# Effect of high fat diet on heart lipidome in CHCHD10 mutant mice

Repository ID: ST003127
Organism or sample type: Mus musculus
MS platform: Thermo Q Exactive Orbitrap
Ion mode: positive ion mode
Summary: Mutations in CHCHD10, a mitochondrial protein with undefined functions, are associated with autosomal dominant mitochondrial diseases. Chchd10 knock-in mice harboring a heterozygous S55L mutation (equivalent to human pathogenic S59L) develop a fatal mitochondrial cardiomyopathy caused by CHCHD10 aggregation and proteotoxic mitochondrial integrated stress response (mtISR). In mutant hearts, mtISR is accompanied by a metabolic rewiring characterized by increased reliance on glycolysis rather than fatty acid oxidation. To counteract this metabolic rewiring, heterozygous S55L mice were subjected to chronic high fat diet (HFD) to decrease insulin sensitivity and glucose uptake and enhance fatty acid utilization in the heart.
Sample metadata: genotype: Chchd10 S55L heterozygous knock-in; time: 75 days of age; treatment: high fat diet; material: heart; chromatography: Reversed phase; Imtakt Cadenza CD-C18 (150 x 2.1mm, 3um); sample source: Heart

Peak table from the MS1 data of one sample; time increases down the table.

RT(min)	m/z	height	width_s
25.51	633.5814	5.0e5	10
25.51	635.5976	3.7e5	6
25.51	735.0624	3.6e5	123
25.51	1024.8127	3.3e5	8
25.51	922.9153	2.1e5	5
25.51	627.5340	2.0e5	28
25.51	259.1904	1.9e5	120
25.51	861.7738	1.9e5	24
25.51	811.7565	1.9e5	29
25.53	846.8264	9.8e5	12
25.53	872.8380	7.5e5	13
25.53	1159.0522	7.0e5	27
25.53	1185.0713	5.5e5	11
25.53	633.5318	2.5e5	116
25.53	768.7058	1.9e5	46
25.55	968.8991	2.9e6	13
25.55	1020.9280	6.7e5	14
25.55	820.8098	6.0e5	11
25.55	973.8525	3.9e5	12
25.55	993.9577	3.3e5	10
25.55	827.7090	2.3e5	29
25.55	999.8670	2.3e5	15
25.55	766.5819	2.3e5	126
25.55	512.4161	2.2e5	128
25.55	1193.1092	1.9e5	7
25.57	618.5130	3.2e5	124
25.57	896.7199	2.5e5	25
25.57	964.7169	1.9e5	28
25.59	994.9138	1.5e6	13
25.59	1000.9232	1.4e6	13
25.59	1038.9366	5.6e5	11
25.59	966.7338	3.3e5	34
25.59	1026.9368	3.0e5	8
25.59	739.0559	2.7e5	126
25.61	924.8769	3.7e5	16
25.63	974.9088	4.5e6	11
25.63	979.8651	4.5e5	11
25.63	1178.0983	2.5e5	7
25.65	948.8930	4.2e6	11
25.65	886.8581	6.2e5	12
25.65	515.4252	3.8e5	125
25.67	415.2114	2.7e5	125
25.67	684.2034	2.0e5	105
25.69	970.9154	2.8e6	10
25.69	860.8422	2.0e6	11
25.69	662.9481	9.2e5	137
25.69	975.8686	4.8e5	10
25.69	866.8069	2.3e5	13
25.71	944.9001	4.9e6	11
25.71	949.8540	9.9e5	10
25.71	645.6176	8.1e5	10
25.71	1002.9814	3.7e5	8
25.71	561.5604	2.3e5	8
25.71	1028.9967	2.1e5	10
25.73	834.8268	2.6e6	8
25.73	839.7822	6.5e5	8
25.73	647.6326	3.7e5	11
25.73	901.8541	3.2e5	10
25.73	1019.8956	3.2e5	11
25.73	671.6334	2.9e5	8
25.73	373.3220	2.0e5	114
25.75	1014.9402	2.6e6	12
25.75	619.6020	2.3e6	8
25.75	923.8389	1.5e6	10
25.75	1040.9540	5.7e5	10
25.75	663.9488	4.3e5	130
25.75	526.4316	3.6e5	124
25.75	913.8019	2.9e5	13
25.75	927.8727	2.3e5	11
25.77	897.8233	2.0e6	8
25.77	993.8812	1.2e6	10
25.77	808.8109	8.8e5	8
25.77	1059.0030	2.8e5	18
25.77	695.0106	2.5e5	111
25.77	535.5449	2.5e5	8
25.77	813.7651	2.0e5	8
25.79	593.5865	1.7e6	10
25.79	874.8577	6.4e5	13
25.79	976.9640	4.1e5	7
25.79	1073.0196	4.0e5	8
25.79	392.2877	2.3e5	125
25.81	866.8533	2.8e6	9
25.81	967.8651	9.8e5	9
25.81	871.8082	8.1e5	10
25.81	565.5541	4.3e5	10
25.81	1022.9466	4.2e5	15
25.81	1047.0025	3.8e5	9
25.83	848.8406	8.7e5	15
25.83	938.8972	4.4e5	13
25.83	945.8642	3.0e5	17
25.83	941.8498	2.1e5	9
25.85	996.9314	8.1e5	12
25.85	1054.9690	2.0e5	10
25.88	660.9528	4.2e5	126
25.88	529.4403	3.1e5	111
25.88	994.9201	2.0e5	9
25.90	849.8469	4.9e5	15
25.92	951.9135	4.5e5	15
25.92	1028.9545	3.2e5	12
25.94	1002.9403	9.4e5	11
25.94	661.9522	4.8e5	122
25.94	822.8264	3.7e5	15
25.96	888.8740	5.6e5	13
25.96	676.9996	2.9e5	125
25.96	501.4088	2.6e5	110
25.98	976.9249	1.3e6	11
26.00	998.9440	3.1e5	17
26.02	972.9323	2.1e6	11
26.02	673.6492	5.5e5	9
26.02	977.8858	3.9e5	11
26.04	1068.9882	3.5e5	10
26.04	1031.0125	2.3e5	9
26.04	929.8889	2.0e5	9
26.06	946.9163	3.7e6	10
26.06	862.8584	1.0e6	13
26.06	951.8708	8.3e5	10
26.06	1042.9709	5.6e5	12
26.06	867.8149	2.5e5	15
26.08	647.6336	7.6e5	10
26.10	920.9002	3.4e6	9
26.10	1016.9565	1.5e6	10
26.10	1021.9122	2.1e5	11
26.12	925.8554	9.2e5	9
26.12	836.8428	6.2e5	11
26.12	1004.9987	2.1e5	9
26.12	903.8718	1.9e5	6
26.14	990.9411	2.0e6	9
26.14	621.6181	5.1e5	9
26.14	995.8971	3.1e5	9
26.14	876.8732	2.7e5	15
26.16	894.8847	8.9e5	9
26.16	899.8398	2.9e5	9
26.18	1024.9636	1.9e5	11
26.20	1083.0041	2.5e5	10
26.20	806.5689	2.1e5	6
26.20	1056.9894	2.0e5	11
26.20	946.8772	1.8e5	31
26.22	1030.9715	2.4e5	11
26.33	1004.9556	2.2e5	14
26.35	786.6013	7.9e5	5
26.35	788.6164	5.8e5	5
26.35	834.6015	3.2e5	5
26.35	811.6047	3.2e5	5
26.35	760.5853	2.9e5	5
26.35	806.5696	2.3e5	6
26.35	758.5704	2.3e5	5
26.37	890.8907	3.5e5	12
26.39	1097.0218	5.1e5	10
26.41	974.9493	6.6e5	10
26.41	1071.0058	4.7e5	12
26.43	1044.9891	3.6e5	12
26.43	1123.0411	3.1e5	10
26.45	948.9332	7.9e5	10
26.45	953.8877	2.4e5	10
26.49	1018.9732	3.3e5	11
26.53	922.9168	2.1e5	10
26.58	1111.0375	3.6e5	10
26.58	1085.0216	2.9e5	11
26.68	357.1468	2.3e5	111
26.76	1125.0532	7.3e5	10
26.76	786.6014	6.9e5	5
26.76	1099.0376	5.5e5	11
26.76	788.6163	5.0e5	6
26.76	811.6047	2.7e5	5
26.76	834.6014	2.6e5	6
26.76	806.5693	2.5e5	5
26.76	371.1627	2.3e5	109
26.76	758.5708	2.3e5	5
26.78	1073.0215	3.0e5	11
26.95	1113.0535	3.4e5	13
26.95	1139.0691	2.4e5	13
27.16	1127.0694	5.5e5	11
27.18	1153.0851	3.4e5	10
27.18	1101.0538	3.1e5	10
27.37	365.1057	3.8e5	10
27.37	685.4361	2.1e5	7
27.39	788.6149	4.6e6	5
27.39	872.7700	4.6e6	5
27.39	810.6000	4.5e6	5
27.39	881.7558	3.2e6	5
27.39	907.7707	3.1e6	5
27.39	834.6003	2.5e6	5
27.39	879.7415	2.5e6	5
27.39	905.7577	2.2e6	5
27.39	760.5843	2.2e6	5
27.39	806.5688	2.1e6	5
27.39	846.7543	2.0e6	5
27.39	930.8451	2.0e6	5
27.39	928.8298	1.9e6	5
27.39	758.5691	1.8e6	5
27.39	909.7845	1.7e6	5
27.39	926.8140	1.5e6	5
27.39	822.7537	1.5e6	5
27.39	924.7987	1.3e6	5
27.39	782.5690	1.3e6	5
27.39	768.5538	1.2e6	5
27.39	855.7407	1.2e6	5
27.39	853.7254	1.1e6	5
27.39	784.5840	1.1e6	5
27.39	896.7694	9.8e5	5
